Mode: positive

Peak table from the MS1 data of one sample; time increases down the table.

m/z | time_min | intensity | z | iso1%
402.814 | 15.95 | 7.1e0 | - | -
137.964 | 15.95 | 5.1e0 | - | -
536.158 | 15.97 | 2.3e1 | - | -
427.379 | 15.97 | 1.7e1 | - | -
149.025 | 15.97 | 1.7e1 | - | -
136.017 | 15.97 | 1.3e1 | - | -
113.105 | 15.97 | 6.4e0 | - | -
392.294 | 15.97 | 6.1e0 | - | -
302.890 | 15.97 | 6.1e0 | - | -
241.885 | 15.98 | 1.4e1 | - | -
108.515 | 15.98 | 1.0e1 | - | -
454.366 | 15.98 | 1.0e1 | - | -
187.127 | 15.98 | 9.8e0 | - | -
350.318 | 15.98 | 6.4e0 | - | -
151.096 | 15.98 | 5.1e0 | - | -
576.403 | 15.98 | 4.1e0 | - | -
236.170 | 16.00 | 1.4e1 | - | -
366.320 | 16.00 | 1.0e1 | - | -
343.812 | 16.00 | 9.1e0 | - | -
927.239 | 16.00 | 7.1e0 | - | -
345.808 | 16.00 | 6.1e0 | - | -
354.276 | 16.00 | 5.1e0 | - | -
102.074 | 16.02 | 1.6e1 | - | -
610.172 | 16.02 | 9.1e0 | - | -
832.238 | 16.02 | 5.1e0 | - | -
140.992 | 16.04 | 2.1e1 | - | -
236.165 | 16.04 | 1.6e1 | - | -
394.344 | 16.04 | 9.1e0 | - | -
570.451 | 16.05 | 2.1e1 | - | -
399.316 | 16.05 | 1.2e1 | - | -
100.975 | 16.05 | 7.7e0 | - | -
355.281 | 16.05 | 5.9e0 | - | -
658.511 | 16.07 | 2.1e1 | - | -
241.890 | 16.07 | 1.1e1 | - | -
205.087 | 16.07 | 6.8e0 | - | -
138.981 | 16.09 | 1.8e1 | - | -
136.021 | 16.09 | 1.3e1 | - | -
354.293 | 16.09 | 7.1e0 | - | -
484.385 | 16.10 | 2.4e1 | - | -
105.956 | 16.10 | 1.6e1 | - | -
146.983 | 16.10 | 1.6e1 | - | -
438.371 | 16.12 | 1.1e1 | - | -
482.827 | 16.12 | 1.1e1 | - | -
452.392 | 16.12 | 6.1e0 | - | -
349.290 | 16.12 | 6.1e0 | - | -
145.956 | 16.14 | 2.3e1 | - | -
536.168 | 16.14 | 1.6e1 | - | -
100.075 | 16.15 | 1.1e1 | - | -
122.083 | 16.15 | 7.0e0 | - | -
100.958 | 16.15 | 6.1e0 | - | -
133.976 | 16.17 | 1.5e1 | - | -
149.022 | 16.17 | 1.5e1 | - | -
136.021 | 16.17 | 1.3e1 | - | -
112.520 | 16.17 | 3.0e0 | - | -
108.907 | 16.19 | 1.7e1 | - | -
396.326 | 16.19 | 1.2e1 | - | -
392.290 | 16.21 | 6.8e0 | - | -
285.907 | 16.21 | 4.1e0 | - | -
228.192 | 16.22 | 2.5e1 | - | -
184.983 | 16.22 | 2.1e1 | - | -
482.399 | 16.22 | 1.3e1 | - | -
106.906 | 16.24 | 2.0e1 | - | -
438.379 | 16.24 | 1.0e1 | - | -
113.110 | 16.24 | 6.1e0 | - | -
406.944 | 16.24 | 3.0e0 | - | -
271.269 | 16.26 | 2.4e1 | - | -
142.094 | 16.26 | 1.3e1 | - | -
205.082 | 16.26 | 4.1e0 | - | -
127.087 | 16.26 | 2.0e0 | - | -
186.983 | 16.27 | 1.2e1 | - | -
103.088 | 16.27 | 1.0e1 | - | -
291.245 | 16.27 | 7.0e0 | - | -
531.354 | 16.27 | 5.1e0 | - | -
143.094 | 16.27 | 3.0e0 | - | -
186.224 | 16.27 | 2.0e0 | - | -
396.337 | 16.29 | 1.0e1 | - | -
283.273 | 16.29 | 8.1e0 | - | -
424.343 | 16.29 | 6.1e0 | - | -
111.520 | 16.29 | 6.1e0 | - | -
112.110 | 16.29 | 4.1e0 | - | -
328.291 | 16.29 | 4.1e0 | - | -
146.980 | 16.31 | 1.7e1 | - | -
101.012 | 16.31 | 1.1e1 | - | -
172.155 | 16.33 | 8.1e0 | - | -
406.921 | 16.34 | 7.1e0 | - | -
100.885 | 16.34 | 4.1e0 | - | -
101.008 | 16.36 | 1.2e1 | - | -
171.100 | 16.36 | 9.1e0 | - | -
133.972 | 16.36 | 7.1e0 | - | -
572.429 | 16.36 | 5.4e0 | - | -
142.098 | 16.38 | 1.9e1 | - | -
146.983 | 16.39 | 1.8e1 | - | -
236.168 | 16.39 | 1.6e1 | - | -
284.913 | 16.39 | 1.3e1 | - | -
145.952 | 16.41 | 1.4e1 | - | -
392.279 | 16.41 | 8.1e0 | - | -
927.204 | 16.41 | 2.0e0 | - | -
186.975 | 16.43 | 7.1e0 | - | -
207.164 | 16.43 | 6.1e0 | - | -
100.080 | 16.43 | 5.3e0 | - | -
135.974 | 16.43 | 5.1e0 | - | -
108.905 | 16.44 | 1.4e1 | - | -
139.985 | 16.44 | 9.7e0 | - | -
117.963 | 16.44 | 9.1e0 | - | -
441.360 | 16.44 | 5.1e0 | - | -
113.106 | 16.46 | 1.0e1 | - | -
103.131 | 16.46 | 4.1e0 | - | -
240.269 | 16.46 | 3.0e0 | - | -
570.453 | 16.48 | 8.1e0 | - | -
182.191 | 16.48 | 5.1e0 | - | -
354.275 | 16.48 | 4.1e0 | - | -
488.351 | 16.48 | 4.1e0 | - | -
137.023 | 16.48 | 2.0e0 | - | -
443.325 | 16.49 | 2.0e0 | - | -
182.964 | 16.51 | 9.1e0 | - | -
136.019 | 16.53 | 1.6e1 | - | -
140.992 | 16.53 | 8.8e0 | - | -
130.156 | 16.53 | 3.0e0 | - | -
219.174 | 16.53 | 2.0e0 | - | -
101.903 | 16.53 | 2.0e0 | - | -
145.958 | 16.55 | 1.6e1 | - | -
438.370 | 16.55 | 8.1e0 | - | -
103.048 | 16.55 | 5.1e0 | - | -
120.057 | 16.55 | 4.1e0 | - | -
133.971 | 16.55 | 4.1e0 | - | -
142.096 | 16.58 | 1.5e1 | - | -
279.157 | 16.58 | 6.1e0 | - | -
206.064 | 16.58 | 3.0e0 | - | -
124.086 | 16.60 | 7.8e0 | - | -
454.386 | 16.61 | 5.1e0 | - | -
101.962 | 16.63 | 6.1e0 | - | -
102.128 | 16.65 | 2.1e1 | - | -
105.954 | 16.65 | 1.8e1 | - | -
187.126 | 16.65 | 7.1e0 | - | -
243.886 | 16.67 | 1.2e1 | - | -
139.990 | 16.67 | 7.1e0 | - | -
103.088 | 16.68 | 7.4e0 | - | -
103.957 | 16.70 | 2.7e1 | - | -
120.053 | 16.70 | 3.0e0 | - | -
108.086 | 16.73 | 4.1e0 | - | -
106.908 | 16.75 | 1.3e1 | - | -
149.025 | 16.75 | 9.3e0 | - | -
145.952 | 16.77 | 6.9e0 | - | -
228.194 | 16.78 | 7.1e0 | - | -
146.982 | 16.82 | 1.4e1 | - | -
101.507 | 16.84 | 4.1e0 | - | -
115.967 | 16.85 | 4.1e0 | - | -
613.170 | 16.87 | 5.1e0 | - | -
103.091 | 16.87 | 4.8e0 | - | -
611.173 | 16.89 | 2.6e1 | - | -
100.011 | 16.89 | 4.1e0 | - | -
244.887 | 16.89 | 3.0e0 | - | -
140.993 | 16.90 | 5.1e0 | - | -
101.968 | 16.94 | 5.4e0 | - | -
184.991 | 16.95 | 5.1e0 | - | -
120.058 | 17.01 | 4.1e0 | - | -
112.016 | 17.04 | 4.1e0 | - | -
108.080 | 17.06 | 4.1e0 | - | -
122.099 | 17.06 | 3.0e0 | - | -
146.978 | 17.07 | 1.7e1 | - | -
211.164 | 17.09 | 2.2e1 | - | -
100.510 | 17.11 | 1.3e1 | - | -
108.904 | 17.11 | 1.2e1 | - | -
108.078 | 17.12 | 5.1e0 | - | -
105.952 | 17.14 | 1.6e1 | - | -
236.964 | 17.14 | 1.1e1 | - | -
243.886 | 17.14 | 1.0e1 | - | -
482.402 | 17.14 | 4.1e0 | - | -
101.504 | 17.16 | 3.3e0 | - | -
143.961 | 17.19 | 1.1e1 | - | -
234.963 | 17.21 | 1.8e1 | - | -
484.391 | 17.21 | 8.1e0 | - | -
441.360 | 17.21 | 2.0e0 | - | -
101.011 | 17.23 | 3.0e0 | - | -
115.089 | 17.23 | 3.0e0 | - | -
102.128 | 17.26 | 2.3e1 | - | -
187.129 | 17.26 | 5.1e0 | - | -
570.454 | 17.26 | 4.1e0 | - | -
179.060 | 17.26 | 3.0e0 | - | -
243.885 | 17.28 | 6.7e0 | - | -
108.908 | 17.29 | 1.1e1 | - | -
106.910 | 17.31 | 1.3e1 | - | -
100.506 | 17.31 | 5.1e0 | - | -
100.079 | 17.31 | 4.1e0 | - | -
148.933 | 17.31 | 2.0e0 | - | -
391.293 | 17.33 | 6.1e0 | - | -
170.094 | 17.35 | 7.1e0 | - | -
184.992 | 17.35 | 2.0e0 | - | -
108.904 | 17.36 | 1.0e1 | - | -
120.057 | 17.36 | 6.1e0 | - | -
339.341 | 17.40 | 4.1e0 | - | -
106.905 | 17.41 | 1.0e1 | - | -
236.966 | 17.43 | 1.9e1 | - | -
100.506 | 17.43 | 5.1e0 | - | -
612.172 | 17.43 | 5.1e0 | - | -
184.987 | 17.43 | 3.0e0 | - | -
396.328 | 17.45 | 4.1e0 | - | -
537.178 | 17.45 | 4.1e0 | - | -
146.982 | 17.48 | 1.4e1 | - | -
122.092 | 17.50 | 4.1e0 | - | -
149.933 | 17.60 | 2.6e1 | - | -
147.931 | 17.60 | 2.2e1 | - | -
108.081 | 17.60 | 2.0e1 | - | -
146.985 | 17.60 | 1.4e1 | - | -
112.087 | 17.60 | 1.1e1 | - | -
111.095 | 17.60 | 9.1e0 | - | -
116.109 | 17.62 | 7.1e0 | - | -
170.093 | 17.63 | 7.1e0 | - | -
158.150 | 17.63 | 6.1e0 | - | -
713.241 | 17.67 | 1.2e1 | - | -
217.100 | 17.67 | 1.1e1 | - | -
443.330 | 17.67 | 8.8e0 | - | -
250.174 | 17.67 | 8.1e0 | - | -
133.981 | 17.67 | 5.1e0 | - | -
273.165 | 17.69 | 7.7e0 | - | -
570.465 | 17.69 | 4.1e0 | - | -
776.231 | 17.70 | 2.4e1 | - | -
313.234 | 17.70 | 2.1e1 | - | -
832.252 | 17.70 | 7.9e0 | - | -
788.245 | 17.70 | 5.1e0 | - | -
362.928 | 17.72 | 2.5e1 | - | -
790.252 | 17.72 | 1.5e1 | - | -
401.287 | 17.74 | 2.1e1 | - | -
124.088 | 17.74 | 1.7e1 | - | -
449.362 | 17.74 | 5.1e0 | - | -
118.971 | 17.74 | 5.1e0 | - | -
700.229 | 17.75 | 1.3e1 | - | -
229.139 | 17.75 | 7.1e0 | - | -
1006.241 | 17.75 | 6.1e0 | - | -
234.965 | 17.77 | 2.3e1 | - | -
174.941 | 17.77 | 2.0e1 | - | -
773.247 | 17.77 | 1.4e1 | - | -
147.934 | 17.79 | 2.5e1 | - | -
158.156 | 17.79 | 7.1e0 | - | -
356.283 | 17.84 | 2.0e1 | - | -
598.634 | 17.87 | 2.0e1 | - | -
176.976 | 17.92 | 2.5e1 | - | -
471.792 | 17.94 | 2.7e1 | - | -
176.972 | 17.94 | 2.6e1 | - | -
682.550 | 17.94 | 1.6e1 | - | -
510.825 | 17.96 | 1.7e1 | - | -
507.692 | 17.97 | 2.2e1 | - | -
711.543 | 17.97 | 2.1e1 | - | -
715.541 | 17.97 | 2.1e1 | - | -
485.694 | 17.97 | 2.1e1 | - | -
116.971 | 17.97 | 2.0e1 | - | -
102.949 | 17.97 | 1.5e1 | - | -
187.928 | 17.99 | 2.8e1 | - | -
714.539 | 17.99 | 2.6e1 | - | -
413.795 | 17.99 | 2.5e1 | - | -
829.451 | 17.99 | 1.9e1 | - | -
370.779 | 17.99 | 1.9e1 | - | -
638.604 | 18.01 | 2.7e1 | - | -
676.566 | 18.01 | 1.9e1 | - | -
562.617 | 18.01 | 1.5e1 | - | -
285.837 | 18.03 | 2.5e1 | - | -
788.501 | 18.03 | 2.1e1 | - | -
486.700 | 18.03 | 2.0e1 | - | -
780.505 | 18.03 | 1.6e1 | - | -
418.786 | 18.04 | 2.7e1 | - | -
641.593 | 18.04 | 2.5e1 | - | -
515.682 | 18.04 | 2.5e1 | - | -
626.599 | 18.06 | 2.4e1 | - | -
273.873 | 18.06 | 2.2e1 | - | -
481.674 | 18.06 | 2.1e1 | - | -
296.869 | 18.06 | 2.0e1 | - | -
778.485 | 18.06 | 1.5e1 | - | -
110.972 | 18.08 | 2.4e1 | - | -
639.591 | 18.08 | 2.3e1 | - | -
241.887 | 18.08 | 2.1e1 | - | -
497.677 | 18.08 | 1.9e1 | - | -
459.716 | 18.08 | 1.8e1 | - | -
668.558 | 18.08 | 1.7e1 | - | -
879.392 | 18.08 | 1.6e1 | - | -
518.681 | 18.09 | 2.6e1 | - | -
548.652 | 18.09 | 2.3e1 | - | -
802.469 | 18.09 | 1.3e1 | - | -
751.510 | 18.11 | 2.0e1 | - | -
450.780 | 18.11 | 1.9e1 | - | -
690.568 | 18.11 | 1.6e1 | - | -
884.424 | 18.14 | 1.8e1 | - | -
643.577 | 18.16 | 1.4e1 | - | -
223.984 | 18.16 | 1.3e1 | - | -
142.996 | 18.21 | 1.6e1 | - | -
437.762 | 18.23 | 2.2e1 | - | -
326.856 | 18.23 | 1.6e1 | - | -
204.964 | 18.23 | 1.1e1 | - | -
726.548 | 18.23 | 1.0e1 | - | -
126.967 | 18.25 | 2.3e1 | - | -
236.939 | 18.25 | 1.4e1 | - | -
119.956 | 18.25 | 1.3e1 | - | -
345.895 | 18.26 | 1.3e1 | - | -
799.488 | 18.28 | 9.1e0 | - | -
342.810 | 18.30 | 1.4e1 | - | -
511.700 | 18.30 | 9.1e0 | - | -
385.838 | 18.33 | 2.7e1 | - | -
125.963 | 18.33 | 2.7e1 | - | -
112.959 | 18.35 | 2.7e1 | - | -
297.877 | 18.35 | 1.5e1 | - | -
297.077 | 18.37 | 2.0e1 | - | -
386.840 | 18.38 | 2.5e1 | - | -
100.964 | 18.38 | 1.2e1 | - | -
118.941 | 18.42 | 1.5e1 | - | -
418.759 | 18.42 | 1.0e1 | - | -
109.968 | 18.42 | 9.1e0 | - | -
495.762 | 18.43 | 1.4e1 | - | -
479.756 | 18.45 | 8.1e0 | - | -
142.993 | 18.47 | 2.6e1 | - | -
410.787 | 18.48 | 2.4e1 | - | -
138.974 | 18.48 | 1.9e1 | - | -
110.980 | 18.48 | 1.3e1 | - | -
401.746 | 18.50 | 1.4e1 | - | -
381.834 | 18.52 | 2.4e1 | - | -
576.631 | 18.52 | 5.1e0 | - | -
144.968 | 18.54 | 1.9e1 | - | -
339.813 | 18.54 | 1.8e1 | - | -
374.843 | 18.54 | 1.3e1 | - | -
478.725 | 18.54 | 1.0e1 | - | -
308.892 | 18.54 | 9.1e0 | - | -
188.972 | 18.55 | 1.3e1 | - | -
153.131 | 18.55 | 6.1e0 | - | -
161.969 | 18.57 | 1.9e1 | - | -
112.956 | 18.57 | 1.3e1 | - | -
195.911 | 18.57 | 1.0e1 | - | -
290.833 | 18.57 | 8.4e0 | - | -
223.061 | 18.59 | 1.7e1 | - | -
408.784 | 18.59 | 1.5e1 | - | -
491.726 | 18.59 | 1.4e1 | - | -
609.630 | 18.59 | 8.5e0 | - | -
147.950 | 18.60 | 2.7e1 | - | -
480.695 | 18.60 | 1.3e1 | - | -
223.988 | 18.62 | 1.5e1 | - | -
411.744 | 18.62 | 1.2e1 | - | -
296.862 | 18.62 | 7.4e0 | - | -
437.732 | 18.62 | 7.1e0 | - | -
160.961 | 18.62 | 4.1e0 | - | -
406.727 | 18.64 | 9.1e0 | - | -
329.833 | 18.64 | 7.1e0 | - | -
333.818 | 18.64 | 5.9e0 | - | -
110.975 | 18.65 | 1.6e1 | - | -
347.898 | 18.65 | 8.1e0 | - | -
273.862 | 18.65 | 6.1e0 | - | -
383.840 | 18.67 | 2.1e1 | - | -
236.938 | 18.67 | 1.2e1 | - | -
444.760 | 18.69 | 1.4e1 | - | -
338.812 | 18.69 | 1.0e1 | - | -
278.898 | 18.69 | 7.4e0 | - | -
342.817 | 18.71 | 1.4e1 | - | -
298.083 | 18.71 | 1.3e1 | - | -
377.854 | 18.71 | 1.2e1 | - | -
144.959 | 18.72 | 2.0e1 | - | -
344.821 | 18.72 | 1.1e1 | - | -
382.845 | 18.74 | 2.4e1 | - | -
187.983 | 18.74 | 9.1e0 | - | -
341.816 | 18.76 | 2.0e1 | - | -
108.960 | 18.76 | 1.0e1 | - | -
153.956 | 18.76 | 6.1e0 | - | -
262.861 | 18.77 | 1.5e1 | - | -
117.982 | 18.77 | 1.2e1 | - | -
458.719 | 18.77 | 7.1e0 | - | -
103.962 | 18.81 | 1.6e1 | - | -
109.971 | 18.81 | 1.0e1 | - | -
113.939 | 18.81 | 8.1e0 | - | -
149.951 | 18.82 | 1.1e1 | - | -
155.970 | 18.82 | 9.1e0 | - | -
340.808 | 18.82 | 8.1e0 | - | -
100.961 | 18.84 | 1.3e1 | - | -
128.032 | 18.84 | 1.0e1 | - | -
223.988 | 18.84 | 9.1e0 | - | -
401.733 | 18.86 | 8.1e0 | - | -
126.977 | 18.86 | 5.0e0 | - | -
306.894 | 18.89 | 1.6e1 | - | -
108.965 | 18.89 | 9.1e0 | - | -
492.761 | 18.89 | 7.3e0 | - | -
685.579 | 18.91 | 6.1e0 | - | -
135.946 | 18.93 | 1.6e1 | - | -
100.965 | 18.93 | 1.4e1 | - | -
705.555 | 18.93 | 6.1e0 | - | -
163.941 | 18.94 | 2.2e1 | - | -
385.843 | 18.94 | 1.0e1 | - | -
384.845 | 18.96 | 1.6e1 | - | -
124.956 | 18.96 | 1.1e1 | - | -
340.814 | 18.96 | 1.0e1 | - | -
118.946 | 18.96 | 9.1e0 | - | -
155.973 | 18.96 | 9.0e0 | - | -
156.960 | 18.96 | 8.1e0 | - | -
221.085 | 18.98 | 1.3e1 | - | -
254.861 | 18.98 | 1.0e1 | - | -
347.907 | 18.98 | 9.1e0 | - | -
256.861 | 18.99 | 7.5e0 | - | -
380.843 | 19.01 | 1.8e1 | - | -
208.932 | 19.01 | 5.1e0 | - | -
137.963 | 19.03 | 2.6e1 | - | -
383.841 | 19.03 | 1.6e1 | - | -
243.881 | 19.03 | 5.1e0 | - | -
223.066 | 19.05 | 1.8e1 | - | -
339.818 | 19.05 | 1.7e1 | - | -
293.824 | 19.05 | 7.4e0 | - | -
116.952 | 19.06 | 1.6e1 | - | -
300.865 | 19.06 | 1.2e1 | - | -
